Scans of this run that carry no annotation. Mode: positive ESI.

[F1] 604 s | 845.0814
175.129   0.318
186.121   0.272
215.141   0.192
233.170   0.271
244.164   0.205
447.293   0.159
505.341   0.217
563.372   0.159
621.420   0.173
737.499   0.148
842.104   0.214
842.602   0.499
843.107   0.145
845.083   1.000

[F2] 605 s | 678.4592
133.082   0.260
149.092   0.170
165.086   0.198
249.109   0.456
293.134   0.482
294.139   0.160
337.101   0.490
338.106   0.179
359.291   0.117
365.132   1.000
366.134   0.296
511.372   0.249
555.398   0.139
678.463   0.143

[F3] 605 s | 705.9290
133.083   0.144
165.088   0.218
166.087   0.156
210.112   0.095
249.110   0.178
283.173   0.088
293.136   0.296
365.134   0.420
366.138   0.154
479.245   0.116
511.375   0.135
555.399   0.127
702.949   0.120
705.931   1.000

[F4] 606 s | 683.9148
133.079   0.169
165.088   0.389
166.087   0.196
249.110   0.301
269.100   0.269
293.135   0.450
294.136   0.182
308.148   0.201
325.163   0.512
364.210   0.256
511.371   0.270
555.401   0.203
681.436   0.178
683.914   1.000

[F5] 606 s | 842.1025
117.086   0.579
157.118   0.349
175.129   1.000
186.120   0.497
215.142   0.486
233.171   0.735
244.163   0.476
273.183   0.369
291.214   0.397
302.204   0.348
447.293   0.381
838.459   0.447
839.639   0.477
842.100   0.747

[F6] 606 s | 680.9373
133.084   0.399
165.087   0.337
177.108   0.177
249.108   0.517
250.112   0.224
293.137   0.514
337.104   0.499
338.108   0.184
365.133   1.000
366.138   0.452
511.372   0.194
512.375   0.147
555.401   0.173
680.937   0.192

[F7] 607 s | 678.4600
133.082   0.248
165.087   0.270
177.109   0.184
249.109   0.317
283.261   0.096
293.134   0.357
337.102   0.428
365.135   1.000
366.136   0.242
511.381   0.179
538.515   0.079
555.402   0.184
675.476   0.083
678.461   0.080

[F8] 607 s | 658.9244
133.084   0.314
149.093   0.277
165.089   0.613
177.110   0.272
188.103   0.233
249.110   0.890
293.137   1.000
294.140   0.333
307.258   0.349
511.380   0.239
555.406   0.177
644.510   0.209
650.393   0.173
658.916   0.205

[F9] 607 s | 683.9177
165.082   0.230
210.113   0.220
269.101   0.533
293.135   0.352
308.145   0.750
325.165   0.403
338.106   0.253
364.211   0.347
366.138   0.234
555.406   0.246
681.482   0.219
681.541   0.307
681.569   0.307
683.916   1.000

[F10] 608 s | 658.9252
133.084   0.331
149.093   0.208
165.090   0.426
177.112   0.341
188.098   0.217
221.138   0.337
249.109   1.000
293.135   0.838
294.153   0.215
307.263   0.252
511.387   0.235
512.383   0.228
644.506   0.287
655.346   0.280

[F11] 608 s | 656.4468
133.081   0.560
165.089   0.292
166.088   0.231
177.108   0.581
221.135   0.343
223.165   0.172
249.110   0.729
250.108   0.256
257.097   0.218
283.174   0.209
293.135   1.000
307.262   0.252
511.379   0.336
650.398   0.216

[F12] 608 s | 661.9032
165.087   0.473
177.122   0.192
210.114   0.264
247.091   0.216
249.109   0.319
283.260   0.159
293.136   0.299
511.376   0.181
567.289   0.170
611.327   0.257
644.508   0.320
658.462   0.200
659.476   0.681
661.902   1.000

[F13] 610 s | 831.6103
115.069   0.347
117.086   0.305
165.088   0.295
175.130   0.425
233.176   0.288
309.279   1.000
447.286   0.189
505.331   0.340
537.264   0.304
639.337   0.447
713.424   0.323
828.616   0.241
829.525   0.236
829.638   0.771

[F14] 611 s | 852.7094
101.056   0.040
113.058   0.043
133.081   0.116
165.089   0.067
177.105   0.096
183.207   0.053
184.074   0.050
199.166   0.058
283.260   1.000
284.264   0.176
360.255   0.046
513.388   0.044
851.035   0.052
852.714   0.261

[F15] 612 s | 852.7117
89.055   0.075
133.084   0.136
149.093   0.068
175.128   0.073
177.109   0.072
183.207   0.052
283.259   1.000
284.264   0.203
513.390   0.077
557.433   0.072
849.482   0.054
849.528   0.088
850.547   0.065
852.707   0.345

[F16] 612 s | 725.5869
117.087   0.208
175.130   0.142
188.101   0.114
207.097   0.127
233.172   0.142
283.260   0.160
284.261   0.175
447.300   0.118
467.306   0.176
679.450   0.145
722.557   0.131
723.475   0.117
723.534   0.158
725.594   1.000

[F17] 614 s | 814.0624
133.085   0.079
165.086   1.000
166.089   0.160
239.142   0.085
283.256   0.096
284.269   0.092
365.131   0.079
429.371   0.088
497.319   0.075
499.370   0.074
809.682   0.070
810.691   0.195
811.578   0.141
811.622   0.157

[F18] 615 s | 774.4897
165.086   1.000
166.091   0.086
175.129   0.088
337.111   0.112
429.374   0.067
430.378   0.089
557.837   0.075
560.307   0.157
560.806   0.075
770.619   0.177
771.619   0.089
772.011   0.191
772.515   0.150
774.492   0.788

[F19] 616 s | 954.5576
557.405   0.045
849.464   0.031
884.602   0.127
885.605   0.124
886.630   0.037
950.620   0.055
951.110   0.055
951.524   0.198
951.677   0.036
952.012   0.058
952.079   0.177
952.530   0.108
952.588   0.283
954.555   1.000

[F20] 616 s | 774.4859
165.086   1.000
166.089   0.074
293.203   0.091
337.096   0.083
365.133   0.047
429.368   0.099
465.375   0.050
560.301   0.113
560.806   0.056
770.613   0.083
771.581   0.079
772.009   0.093
772.504   0.200
774.487   0.797

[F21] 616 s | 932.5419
337.098   0.024
401.287   0.029
513.396   0.036
602.447   0.024
928.089   0.036
928.637   0.026
929.673   0.026
929.724   0.027
930.066   0.213
930.126   0.030
930.565   0.282
930.659   0.041
930.714   0.033
932.542   1.000

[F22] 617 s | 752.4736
133.081   0.076
165.086   1.000
166.089   0.239
177.110   0.043
184.069   0.032
429.367   0.128
430.366   0.042
538.295   0.201
538.790   0.129
539.296   0.073
749.512   0.049
749.995   0.068
750.494   0.113
752.470   0.895

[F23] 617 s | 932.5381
337.096   0.033
488.321   0.023
513.388   0.038
514.393   0.046
557.415   0.039
601.435   0.022
928.081   0.023
928.588   0.037
929.494   0.030
929.676   0.040
930.071   0.193
930.559   0.234
930.735   0.025
932.541   1.000

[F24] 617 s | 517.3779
135.116   0.027
165.086   0.033
177.122   0.056
191.099   0.027
205.117   0.030
233.109   1.000
234.112   0.221
235.124   0.217
236.134   0.032
251.116   0.086
255.220   0.040
337.099   0.036
515.344   0.034
517.375   0.270

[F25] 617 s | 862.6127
264.263   0.595
265.266   0.075
282.274   0.081
365.133   0.059
502.485   0.101
503.493   0.057
520.502   0.766
521.506   0.306
844.605   0.177
845.610   0.079
859.510   0.615
860.010   1.000
860.514   0.480
861.015   0.181

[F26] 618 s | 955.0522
337.684   0.047
513.389   0.079
877.077   0.048
884.598   0.090
885.614   0.076
921.515   0.048
951.518   0.226
951.650   0.043
952.078   0.341
952.558   0.391
952.666   0.084
953.081   0.153
953.532   0.063
955.054   1.000

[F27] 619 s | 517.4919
109.084   0.067
165.122   0.158
177.166   0.055
181.084   0.153
182.088   0.089
232.152   0.040
233.161   1.000
234.165   0.052
235.175   0.415
236.179   0.063
277.157   0.040
321.344   0.045
407.316   0.087
517.495   0.187

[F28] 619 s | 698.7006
262.305   1.000
263.311   0.199
280.321   0.094
309.341   0.131
320.213   0.118
321.219   0.060
361.309   0.063
488.577   0.064
518.603   0.171
519.605   0.052
695.682   0.144
696.645   0.052
696.691   0.163
698.697   0.089

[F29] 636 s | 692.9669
133.082   0.396
149.093   0.392
177.109   0.417
188.100   0.105
221.135   0.212
249.109   0.387
283.175   0.098
293.135   0.500
294.141   0.096
513.392   1.000
514.393   0.324
515.394   0.086
557.417   0.546
558.422   0.159

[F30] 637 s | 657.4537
133.082   0.334
149.093   0.351
166.086   0.160
177.109   0.370
188.100   0.245
210.113   0.183
221.135   0.226
249.109   0.756
293.136   0.804
513.392   1.000
514.396   0.396
557.418   0.409
558.420   0.141
655.349   0.162

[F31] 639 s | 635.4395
133.083   0.372
144.073   0.133
149.092   0.416
166.087   0.182
177.108   0.348
188.100   0.166
249.109   0.909
283.173   0.134
293.137   1.000
294.139   0.153
513.391   0.833
514.394   0.231
557.419   0.264
611.326   0.233

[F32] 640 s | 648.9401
89.054   0.120
133.082   0.506
149.093   0.325
177.108   0.271
221.134   0.316
249.109   0.836
250.114   0.117
293.135   0.824
294.140   0.175
397.243   0.122
513.391   1.000
514.400   0.245
557.420   0.367
558.421   0.125

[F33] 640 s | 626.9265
99.037   0.152
133.081   0.619
149.093   0.781
177.111   0.325
221.135   0.194
249.110   0.878
283.171   0.173
293.135   1.000
294.140   0.124
513.394   0.525
514.397   0.240
557.420   0.379
558.423   0.116
612.324   0.104

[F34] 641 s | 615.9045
133.082   0.335
149.092   0.551
166.086   0.153
177.108   0.212
188.101   0.209
221.134   0.159
249.109   1.000
250.111   0.143
293.136   0.773
513.392   0.504
514.396   0.198
557.421   0.150
567.300   0.256
611.321   0.129

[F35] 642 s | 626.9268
89.055   0.155
133.081   0.635
149.093   0.448
177.110   0.326
199.124   0.117
221.133   0.308
247.092   0.139
249.108   0.694
265.161   0.129
293.135   1.000
294.136   0.144
513.389   0.487
514.394   0.124
525.294   0.128

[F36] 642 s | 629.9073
133.084   0.198
144.079   0.193
149.092   0.670
177.110   0.672
221.135   0.251
249.109   1.000
250.110   0.183
283.173   0.232
283.260   0.244
293.137   0.893
294.140   0.213
513.393   0.283
557.421   0.295
627.429   0.192

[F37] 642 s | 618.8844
149.092   0.282
177.108   0.062
188.099   0.130
232.125   0.070
249.109   0.318
293.136   0.330
294.137   0.073
391.192   0.082
513.391   0.209
514.396   0.090
567.295   0.124
568.300   0.061
569.311   0.073
618.884   1.000

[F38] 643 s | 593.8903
133.082   0.424
149.092   0.409
195.097   0.359
199.165   0.466
249.108   0.678
277.180   0.583
293.135   1.000
295.188   0.344
419.163   0.304
513.398   0.577
523.267   0.633
557.419   0.322
567.305   0.277
591.492   0.340

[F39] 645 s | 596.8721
133.082   0.123
149.093   0.318
151.108   0.149
175.128   0.116
183.098   0.217
195.098   0.567
249.114   0.181
259.174   0.185
277.179   0.284
293.137   0.186
295.187   0.313
296.190   0.216
513.397   0.154
596.870   1.000

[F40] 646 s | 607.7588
99.077   0.305
117.086   0.894
175.129   0.857
186.119   0.490
215.140   0.462
233.173   0.612
291.221   0.308
380.240   0.317
389.251   0.549
447.292   1.000
505.330   0.661
506.333   0.329
563.373   0.624
605.452   0.486

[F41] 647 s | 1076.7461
133.081   0.264
177.107   0.215
189.073   0.096
233.100   0.219
277.127   0.156
453.228   0.088
513.394   0.146
557.419   0.786
558.423   0.308
601.449   0.094
629.338   0.232
630.354   0.080
1059.725   0.155
1076.746   1.000

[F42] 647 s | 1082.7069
145.055   0.016
233.099   0.026
351.211   0.016
408.196   0.015
557.424   0.056
558.428   0.040
559.426   0.022
630.343   0.032
1063.717   0.019
1077.742   0.044
1078.760   0.110
1079.763   0.064
1080.765   0.017
1082.705   1.000

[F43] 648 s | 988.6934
89.055   0.136
133.083   0.224
145.047   0.171
177.109   0.224
189.072   0.149
233.099   0.264
513.393   0.235
514.395   0.138
541.285   0.450
557.418   1.000
558.423   0.348
971.664   0.235
972.668   0.152
988.692   0.983

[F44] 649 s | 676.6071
133.083   0.043
149.094   0.045
239.232   0.025
249.110   0.047
279.113   0.021
283.260   1.000
284.263   0.215
293.136   0.038
337.103   0.262
338.100   0.030
365.134   0.576
366.138   0.066
557.420   0.022
676.600   0.025

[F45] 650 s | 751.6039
99.038   0.027
149.094   0.039
177.110   0.028
249.107   0.032
293.134   0.072
309.276   0.111
310.278   0.089
311.288   0.096
513.386   0.066
514.399   0.029
557.416   0.056
749.446   0.055
749.624   0.030
751.604   1.000

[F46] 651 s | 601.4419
214.111   0.021
317.170   1.000
318.169   0.169
319.183   0.167
365.135   0.035
411.360   0.215
412.362   0.082
413.369   0.022
598.472   0.022
599.424   0.037
599.476   0.021
601.442   0.295

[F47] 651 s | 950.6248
133.082   0.025
233.100   0.033
321.155   0.022
498.270   0.026
515.396   0.022
557.421   0.040
558.419   0.076
559.418   0.022
946.673   0.045
947.630   0.028
947.677   0.034
948.583   0.059
949.091   0.061
950.623   1.000

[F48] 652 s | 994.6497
115.070   0.175
146.040   0.080
178.117   0.095
561.329   0.078
669.449   0.080
937.721   0.092
990.600   0.094
990.682   0.191
990.744   0.125
991.717   0.085
992.581   0.149
992.645   0.119
993.116   0.258
994.657   1.000

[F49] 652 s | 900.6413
117.087   0.175
133.082   0.287
177.108   0.174
189.071   0.151
233.100   0.505
277.127   0.200
365.179   0.159
453.230   0.462
513.391   0.493
557.419   1.000
558.422   0.345
883.609   0.250
897.666   0.146
900.642   0.773

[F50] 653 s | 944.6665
133.081   0.384
177.107   0.209
189.072   0.172
233.101   0.262
277.124   0.153
365.177   0.195
497.255   0.517
498.257   0.210
513.391   0.295
557.419   1.000
558.425   0.300
927.634   0.284
928.644   0.143
944.664   0.766

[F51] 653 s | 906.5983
149.094   0.021
178.120   0.026
453.237   0.025
514.395   0.026
515.415   0.026
559.434   0.027
902.624   0.125
903.123   0.172
903.626   0.189
904.133   0.044
904.556   0.112
904.603   0.054
905.053   0.126
906.597   1.000

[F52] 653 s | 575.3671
161.131   0.033
209.051   0.590
210.053   0.079
235.127   0.079
337.101   0.056
365.261   0.030
366.134   0.036
475.350   1.000
476.354   0.446
493.363   0.123
494.361   0.053
573.399   0.063
573.445   0.028
575.370   0.079

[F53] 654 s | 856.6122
133.082   0.189
177.108   0.187
189.074   0.230
233.098   0.436
249.109   0.145
277.123   0.135
321.151   0.196
409.207   0.447
513.395   0.663
514.395   0.209
557.416   1.000
558.421   0.408
839.580   0.223
856.611   0.393

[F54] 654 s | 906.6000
321.145   0.033
513.393   0.045
558.428   0.042
559.432   0.036
566.396   0.033
902.611   0.128
903.129   0.174
903.629   0.192
904.122   0.142
904.556   0.175
904.646   0.044
904.686   0.034
905.053   0.219
906.600   1.000

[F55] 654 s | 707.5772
177.110   0.049
227.195   0.036
249.111   0.047
293.133   0.072
309.271   0.066
310.285   0.060
311.292   0.054
365.135   0.362
366.138   0.164
414.300   0.056
513.389   0.073
557.417   0.088
574.484   0.040
707.576   1.000

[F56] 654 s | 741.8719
115.071   0.305
157.119   0.270
175.130   0.425
233.172   0.562
262.251   0.277
291.219   0.220
309.275   0.412
447.294   0.246
513.399   0.208
544.511   0.609
562.517   1.000
724.569   0.699
725.571   0.362
739.577   0.279

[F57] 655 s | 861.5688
149.093   0.017
178.113   0.016
233.108   0.019
249.105   0.016
277.128   0.018
283.260   0.027
337.104   0.017
545.418   0.014
557.426   0.022
558.421   0.027
559.433   0.015
857.630   0.016
859.582   0.022
861.567   1.000

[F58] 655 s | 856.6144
133.080   0.191
145.044   0.169
149.095   0.130
177.110   0.151
189.071   0.306
233.100   0.266
249.112   0.136
277.124   0.376
409.205   0.363
513.392   0.687
557.416   1.000
558.420   0.366
839.579   0.229
856.617   0.596

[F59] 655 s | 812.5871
145.046   0.431
149.091   0.245
189.072   0.234
233.099   0.347
277.128   0.386
283.260   0.184
293.137   0.208
365.181   0.715
513.392   0.744
514.391   0.393
557.419   1.000
558.425   0.394
795.558   0.234
812.594   0.352

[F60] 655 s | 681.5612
233.099   0.022
239.157   0.028
249.111   0.034
283.262   0.039
284.262   0.088
293.142   0.026
337.103   0.349
338.103   0.042
365.135   0.587
366.139   0.144
367.142   0.036
401.221   0.064
679.545   0.073
681.564   1.000

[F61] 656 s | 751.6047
149.094   0.036
179.108   0.024
227.199   0.161
249.113   0.022
309.277   0.082
310.279   0.126
311.287   0.058
337.266   0.023
513.398   0.030
557.419   0.029
748.515   0.028
749.514   0.037
749.570   0.030
751.604   1.000

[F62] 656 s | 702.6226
177.111   0.022
205.081   0.024
227.196   0.022
249.108   0.026
293.133   0.028
309.276   1.000
310.278   0.135
311.291   0.039
365.134   0.029
417.224   0.046
419.246   0.020
699.484   0.032
699.554   0.021
702.624   0.025

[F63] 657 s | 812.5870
145.046   0.141
149.092   0.193
177.110   0.195
189.072   0.199
233.098   0.343
277.123   0.299
283.259   0.156
365.181   0.518
513.395   0.819
514.394   0.488
557.418   1.000
558.421   0.340
795.561   0.223
809.606   0.177

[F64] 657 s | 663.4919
128.028   0.042
149.092   0.069
181.121   0.054
293.134   0.060
311.285   0.050
334.227   0.070
335.188   0.044
365.134   0.068
385.235   0.053
421.262   0.114
576.459   0.170
577.467   0.052
661.496   0.161
663.488   1.000

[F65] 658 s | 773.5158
149.092   0.040
249.106   0.040
259.121   0.026
293.138   0.029
309.277   0.022
419.217   0.019
514.384   0.019
515.396   0.029
769.615   0.098
770.615   0.085
771.505   0.035
771.568   0.060
771.608   0.053
773.515   1.000

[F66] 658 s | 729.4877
133.082   0.019
149.087   0.022
245.155   0.014
279.125   0.016
293.132   0.028
414.299   0.086
513.399   0.032
514.411   0.019
725.590   0.150
726.594   0.276
726.716   0.013
727.492   0.034
727.586   0.061
729.490   1.000

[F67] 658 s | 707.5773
149.094   0.032
165.123   0.029
207.133   0.028
227.196   0.075
249.110   0.027
309.280   0.034
310.281   0.063
311.288   0.124
365.134   0.701
366.134   0.155
366.176   0.028
705.489   0.038
705.534   0.046
707.578   1.000

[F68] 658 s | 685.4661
117.088   0.029
281.242   0.029
293.136   0.042
401.227   0.066
402.217   0.028
427.201   0.035
429.265   0.032
619.520   0.063
655.455   0.078
681.555   0.130
682.567   0.545
683.472   0.039
683.573   0.156
685.466   1.000

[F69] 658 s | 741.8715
117.087   0.902
157.119   0.504
175.129   1.000
186.120   0.577
233.171   0.837
251.086   0.663
269.098   0.925
309.277   0.386
331.228   0.435
389.250   0.493
447.289   0.633
544.508   0.629
737.500   0.671
739.554   0.552

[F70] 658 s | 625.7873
115.070   0.476
117.087   0.833
157.118   0.510
175.132   0.466
215.141   0.479
233.169   0.654
389.253   0.681
447.296   1.000
503.330   0.430
505.336   0.747
563.370   0.838
619.401   0.393
621.420   0.725
622.428   0.401

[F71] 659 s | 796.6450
117.088   0.189
175.132   0.081
227.197   1.000
228.201   0.153
233.171   0.068
283.262   0.090
291.216   0.078
309.277   0.066
447.296   0.061
563.376   0.067
738.506   0.059
794.483   0.264
794.986   0.327
796.636   0.369

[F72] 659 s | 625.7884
115.071   0.383
117.088   1.000
157.120   0.427
175.129   0.362
233.170   0.547
291.216   0.286
389.246   0.340
445.275   0.205
447.289   0.818
505.335   0.528
563.374   0.578
621.423   0.437
622.419   0.227
623.524   0.205

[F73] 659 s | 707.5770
152.112   0.025
195.124   0.024
221.153   0.024
227.199   0.145
309.281   0.063
310.279   0.069
311.286   0.113
365.132   0.643
366.132   0.105
367.134   0.028
575.368   0.030
704.569   0.028
705.496   0.044
707.575   1.000

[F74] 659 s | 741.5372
115.070   0.437
117.085   0.705
157.116   0.376
175.129   1.000
233.173   0.821
262.248   0.365
269.100   0.987
273.182   0.334
438.282   0.331
505.337   0.703
562.519   0.397
621.407   0.535
679.456   0.545
737.504   0.437

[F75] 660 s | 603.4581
317.167   0.081
319.185   1.000
320.190   0.109
321.191   0.023
321.243   0.031
365.133   0.066
444.354   0.023
601.442   0.046
603.457   0.248

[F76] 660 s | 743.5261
117.087   0.469
175.129   0.439
186.120   0.263
233.172   0.478
251.088   0.250
269.096   0.283
293.136   0.268
309.276   1.000
505.333   0.268
621.412   0.302
679.459   0.311
737.496   0.310
741.584   0.275
743.529   0.275

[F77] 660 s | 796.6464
133.080   0.057
149.095   0.055
157.117   0.099
175.130   0.100
176.133   0.060
227.197   1.000
228.202   0.166
233.168   0.054
309.271   0.051
366.140   0.067
563.384   0.052
794.493   0.159
794.996   0.340
796.638   0.451

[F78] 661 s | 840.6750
89.056   0.065
177.107   0.052
227.196   1.000
228.200   0.133
233.172   0.058
447.285   0.042
563.376   0.038
621.414   0.039
664.627   0.079
837.661   0.044
838.518   0.138
838.649   0.040
839.019   0.107
840.673   0.283

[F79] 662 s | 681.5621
149.093   0.014
243.094   0.016
283.263   0.033
284.262   0.061
285.264   0.027
337.101   0.245
338.107   0.027
339.118   0.014
365.134   0.633
366.137   0.154
367.136   0.030
678.528   0.018
679.548   0.133
681.564   1.000

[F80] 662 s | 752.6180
117.086   0.036
183.208   0.037
227.196   1.000
227.229   0.048
228.201   0.099
244.169   0.041
309.273   0.043
748.518   0.040
748.567   0.038
749.518   0.040
749.570   0.035
750.458   0.097
750.964   0.088
752.609   0.622

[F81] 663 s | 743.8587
115.071   0.138
117.087   0.146
175.130   0.121
233.169   0.295
273.178   0.136
309.277   1.000
310.280   0.122
447.286   0.137
505.334   0.144
563.375   0.135
621.420   0.149
679.458   0.137
737.506   0.152
741.564   0.216

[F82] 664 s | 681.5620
99.043   0.012
243.097   0.012
283.257   0.028
284.264   0.046
285.268   0.022
337.104   0.204
338.105   0.071
365.133   0.568
366.137   0.149
367.145   0.022
399.212   0.014
678.549   0.012
679.544   0.145
681.562   1.000

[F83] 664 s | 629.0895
117.086   0.357
175.130   0.290
186.122   0.302
233.171   0.260
283.261   1.000
313.196   0.270
389.250   0.551
447.292   0.442
448.295   0.223
505.331   0.495
563.381   0.444
621.412   0.429
626.598   0.255
629.094   0.776

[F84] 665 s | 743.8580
117.086   0.235
157.125   0.138
175.130   0.371
233.173   0.185
309.279   1.000
389.247   0.149
447.292   0.185
582.543   0.150
621.418   0.118
679.454   0.156
697.477   0.239
698.480   0.114
699.487   0.135
741.562   0.145

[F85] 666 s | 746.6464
115.072   0.037
175.128   0.044
309.276   1.000
310.280   0.217
311.287   0.050
409.259   0.046
467.309   0.038
564.533   0.084
583.884   0.037
697.468   0.067
698.475   0.062
744.533   0.118
744.842   0.082
746.653   0.048

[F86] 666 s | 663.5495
177.108   0.033
227.195   0.244
228.198   0.042
311.279   0.056
377.248   0.039
395.360   0.032
404.237   0.035
421.342   0.033
461.359   0.033
644.532   0.032
660.481   0.096
661.455   0.084
661.519   0.078
663.550   1.000

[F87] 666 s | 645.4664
105.064   0.102
211.061   0.119
217.120   0.106
233.067   0.092
309.278   0.219
345.202   0.124
347.251   0.095
362.192   0.093
443.345   0.094
487.364   0.102
574.477   0.197
643.490   0.590
643.557   0.108
645.462   1.000

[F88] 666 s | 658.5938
225.071   0.265
237.214   0.065
309.275   1.000
310.279   0.257
311.286   0.143
312.290   0.064
345.237   0.124
347.241   0.059
375.208   0.061
401.223   0.057
403.244   0.132
549.340   0.064
655.461   0.060
655.535   0.056

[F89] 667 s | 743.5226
115.071   0.125
117.086   0.158
157.118   0.162
175.128   0.216
215.156   0.125
233.171   0.270
309.275   1.000
389.247   0.162
447.292   0.209
582.541   0.187
697.472   0.215
737.506   0.134
741.559   0.221
743.524   0.165

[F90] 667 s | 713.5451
227.195   0.178
228.199   0.147
307.258   0.478
308.260   0.188
309.280   0.057
323.255   0.162
366.132   0.057
427.238   0.088
574.481   0.064
645.441   0.112
645.540   0.167
709.602   0.076
710.588   0.141
713.551   1.000

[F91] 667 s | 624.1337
115.073   0.311
117.086   0.898
157.117   0.421
175.130   1.000
186.122   0.469
233.169   0.916
389.248   0.918
390.254   0.314
409.264   0.449
447.289   0.941
505.335   0.955
563.374   0.851
621.420   0.670
621.483   0.443

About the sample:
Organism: Homo sapiens
Acquired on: maXis
Study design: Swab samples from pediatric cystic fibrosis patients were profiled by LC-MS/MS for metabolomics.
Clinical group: pediatric cystic fibrosis
Method: maXis LC-MS/MS
Project: Pediatric CF samples
Tags: Cystic fibrosis, pediatric
Repository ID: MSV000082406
